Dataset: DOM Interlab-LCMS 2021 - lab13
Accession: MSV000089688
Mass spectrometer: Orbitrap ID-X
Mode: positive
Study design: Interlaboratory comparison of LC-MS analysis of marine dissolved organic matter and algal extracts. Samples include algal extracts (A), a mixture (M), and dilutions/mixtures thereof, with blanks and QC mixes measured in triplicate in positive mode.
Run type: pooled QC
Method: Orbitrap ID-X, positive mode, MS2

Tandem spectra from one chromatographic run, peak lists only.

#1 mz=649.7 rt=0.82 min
173.5 Th, 9
219.1 Th, 25
231.2 Th, 6
299.3 Th, 7
359.4 Th, 6
367.3 Th, 21
381.4 Th, 100
382.4 Th, 15
399.4 Th, 26
423.4 Th, 6
441.4 Th, 17
459.5 Th, 10
483.5 Th, 19
484.5 Th, 5
487.5 Th, 15
529.7 Th, 6
603.7 Th, 38
604.7 Th, 10

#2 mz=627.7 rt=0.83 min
173.5 Th, 7
197.1 Th, 19
209.2 Th, 19
239.2 Th, 5
269.2 Th, 5
299.3 Th, 56
300.3 Th, 4
329.3 Th, 8
347.3 Th, 5
359.4 Th, 100
360.4 Th, 14
377.4 Th, 9
401.4 Th, 9
419.4 Th, 21
461.5 Th, 24
462.5 Th, 6
521.6 Th, 4
581.7 Th, 5

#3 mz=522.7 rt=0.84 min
73.1 Th, 4
85.1 Th, 88
86.1 Th, 5
91.1 Th, 35
97.1 Th, 40
99.1 Th, 3
109.1 Th, 5
115.2 Th, 3
127.2 Th, 90
128.2 Th, 7
145.2 Th, 100
146.2 Th, 8
163.2 Th, 92
164.2 Th, 8
289.4 Th, 4
325.4 Th, 54
326.4 Th, 12

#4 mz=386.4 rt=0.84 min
119.1 Th, 19
121.1 Th, 32
152.2 Th, 3
174.2 Th, 100
175.2 Th, 5
235.2 Th, 19
386.4 Th, 34

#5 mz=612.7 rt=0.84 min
365.5 Th, 42
366.5 Th, 6
527.7 Th, 100
528.7 Th, 22

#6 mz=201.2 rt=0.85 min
60.1 Th, 3
73.0 Th, 5
114.1 Th, 8
116.1 Th, 16
132.1 Th, 100
134.1 Th, 8
150.1 Th, 60
155.1 Th, 4
156.1 Th, 4
160.1 Th, 21
173.2 Th, 13
178.1 Th, 4
178.2 Th, 24

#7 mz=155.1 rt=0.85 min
73.0 Th, 74
73.1 Th, 4
91.0 Th, 68
109.1 Th, 8
114.1 Th, 100
132.1 Th, 29
155.3 Th, 6

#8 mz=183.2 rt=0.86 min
57.0 Th, 18
73.0 Th, 11
91.0 Th, 8
98.1 Th, 5
114.1 Th, 100
119.1 Th, 11
132.1 Th, 19
142.1 Th, 19
160.1 Th, 7

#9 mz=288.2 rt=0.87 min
173.0 Th, 4
173.5 Th, 8
181.1 Th, 6
191.1 Th, 16
202.1 Th, 4
209.1 Th, 100
227.1 Th, 40
232.1 Th, 3
237.1 Th, 25
247.1 Th, 11
255.1 Th, 6
265.1 Th, 32
283.2 Th, 4

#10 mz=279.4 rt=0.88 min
57.1 Th, 3
81.2 Th, 2
149.2 Th, 40
151.2 Th, 2
166.3 Th, 5
167.3 Th, 3
173.5 Th, 1
181.0 Th, 6
201.2 Th, 9
215.1 Th, 2
219.3 Th, 38
220.3 Th, 2
233.1 Th, 2
238.1 Th, 10
256.1 Th, 1
279.4 Th, 100
279.5 Th, 9
279.5 Th, 2

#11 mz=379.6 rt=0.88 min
71.2 Th, 7
105.1 Th, 7
152.2 Th, 14
168.2 Th, 3
204.3 Th, 4
232.3 Th, 78
233.3 Th, 12
250.3 Th, 100
251.3 Th, 15

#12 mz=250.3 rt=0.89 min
99.1 Th, 6
105.1 Th, 35
115.1 Th, 4
124.1 Th, 16
168.1 Th, 16
173.5 Th, 3
173.5 Th, 4
177.1 Th, 5
177.2 Th, 9
186.2 Th, 6
190.2 Th, 9
203.3 Th, 11
204.3 Th, 43
208.2 Th, 7
222.3 Th, 6
232.3 Th, 100
250.3 Th, 30
250.4 Th, 5

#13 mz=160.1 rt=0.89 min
57.0 Th, 15
60.1 Th, 10
73.0 Th, 26
91.0 Th, 13
109.1 Th, 4
114.1 Th, 35
116.1 Th, 9
132.1 Th, 100
134.1 Th, 6
150.1 Th, 59
155.1 Th, 4
160.1 Th, 3

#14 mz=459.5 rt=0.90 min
173.5 Th, 5
249.2 Th, 3
304.3 Th, 100
305.3 Th, 5
322.3 Th, 7
418.4 Th, 14
436.4 Th, 15

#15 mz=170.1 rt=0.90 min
56.0 Th, 34
92.1 Th, 4
93.1 Th, 8
97.1 Th, 5
114.1 Th, 4
115.1 Th, 100
129.1 Th, 39
129.1 Th, 4
138.1 Th, 13
147.1 Th, 27
170.1 Th, 4
170.2 Th, 5
170.3 Th, 29
170.3 Th, 4

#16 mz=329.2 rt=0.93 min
99.1 Th, 57
173.5 Th, 12
177.1 Th, 18
177.2 Th, 10
195.1 Th, 14
205.1 Th, 75
205.1 Th, 13
209.1 Th, 11
223.1 Th, 17
237.1 Th, 9
249.1 Th, 18
249.1 Th, 16
254.1 Th, 8
267.1 Th, 100
268.2 Th, 8
285.2 Th, 23
291.2 Th, 8
309.2 Th, 9

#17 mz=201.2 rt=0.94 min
60.1 Th, 3
73.0 Th, 5
114.1 Th, 8
116.1 Th, 15
132.1 Th, 100
134.1 Th, 9
150.1 Th, 64
155.1 Th, 5
156.1 Th, 4
160.1 Th, 20
173.2 Th, 14
178.1 Th, 3
178.2 Th, 25

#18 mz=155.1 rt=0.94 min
73.0 Th, 85
73.1 Th, 5
91.0 Th, 66
109.1 Th, 9
114.1 Th, 100
132.1 Th, 26
155.3 Th, 7

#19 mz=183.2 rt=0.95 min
57.0 Th, 13
60.0 Th, 3
73.0 Th, 21
91.0 Th, 12
114.1 Th, 100
119.1 Th, 15
132.1 Th, 58
142.1 Th, 13
142.1 Th, 4
155.1 Th, 9
160.1 Th, 20

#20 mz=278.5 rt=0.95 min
57.1 Th, 3
114.1 Th, 4
116.1 Th, 10
149.2 Th, 44
151.2 Th, 38
157.1 Th, 3
166.3 Th, 84
173.5 Th, 5
181.0 Th, 8
201.2 Th, 18
214.1 Th, 3
214.2 Th, 3
219.3 Th, 64
238.1 Th, 11
278.5 Th, 100

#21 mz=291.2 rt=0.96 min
105.1 Th, 23
161.2 Th, 8
164.0 Th, 12
173.5 Th, 6
174.0 Th, 8
182.1 Th, 9
188.1 Th, 4
192.1 Th, 19
204.3 Th, 24
206.1 Th, 5
210.1 Th, 5
222.3 Th, 5
232.3 Th, 100
250.3 Th, 46
254.1 Th, 63
268.2 Th, 42
277.2 Th, 16
291.2 Th, 22

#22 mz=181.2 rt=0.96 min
55.0 Th, 5
58.0 Th, 22
99.1 Th, 26
112.1 Th, 30
117.1 Th, 100
127.1 Th, 3
130.1 Th, 4
140.1 Th, 6
140.1 Th, 30
149.2 Th, 10
163.2 Th, 5

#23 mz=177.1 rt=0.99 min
54.0 Th, 7
56.0 Th, 26
57.1 Th, 7
65.1 Th, 6
73.0 Th, 6
93.2 Th, 5
113.1 Th, 9
115.1 Th, 47
121.1 Th, 10
133.1 Th, 7
136.1 Th, 9
149.2 Th, 100
154.1 Th, 5
173.5 Th, 28
177.1 Th, 5
177.2 Th, 11
177.3 Th, 6
177.3 Th, 6

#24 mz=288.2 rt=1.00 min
181.1 Th, 5
209.1 Th, 16
227.1 Th, 100
237.1 Th, 5
250.2 Th, 5
255.1 Th, 27
265.1 Th, 9
283.2 Th, 29

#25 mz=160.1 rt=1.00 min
57.0 Th, 27
60.1 Th, 8
71.0 Th, 6
73.0 Th, 23
91.0 Th, 16
114.1 Th, 59
116.1 Th, 24
132.1 Th, 100
134.1 Th, 4
142.1 Th, 3
150.1 Th, 23

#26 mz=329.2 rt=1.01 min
99.1 Th, 18
209.1 Th, 13
227.1 Th, 83
237.1 Th, 10
250.2 Th, 5
255.1 Th, 37
265.1 Th, 32
283.2 Th, 100
284.2 Th, 6
306.2 Th, 7

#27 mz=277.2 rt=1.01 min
112.0 Th, 8
114.1 Th, 7
146.0 Th, 18
164.0 Th, 92
173.5 Th, 5
174.0 Th, 69
182.1 Th, 7
192.1 Th, 99
196.1 Th, 5
198.1 Th, 9
215.1 Th, 10
224.1 Th, 8
236.1 Th, 58
242.1 Th, 5
254.1 Th, 100
259.1 Th, 7
277.2 Th, 27
277.5 Th, 6

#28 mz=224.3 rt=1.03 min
57.0 Th, 7
58.1 Th, 4
73.0 Th, 11
79.1 Th, 5
91.0 Th, 6
91.1 Th, 3
93.2 Th, 18
114.1 Th, 100
121.2 Th, 7
132.1 Th, 52
142.1 Th, 36
155.1 Th, 6
156.1 Th, 5
160.1 Th, 55
165.2 Th, 12
183.2 Th, 5
201.2 Th, 3
224.4 Th, 29

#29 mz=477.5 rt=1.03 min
173.5 Th, 4
249.2 Th, 3
304.3 Th, 100
305.3 Th, 8
322.3 Th, 8
346.3 Th, 4
400.4 Th, 3
418.4 Th, 35
419.4 Th, 4
436.4 Th, 27
437.4 Th, 5
454.5 Th, 8
459.4 Th, 5

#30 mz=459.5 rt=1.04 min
173.5 Th, 4
304.3 Th, 100
305.3 Th, 6
322.3 Th, 9
382.3 Th, 3
418.4 Th, 15
436.4 Th, 12
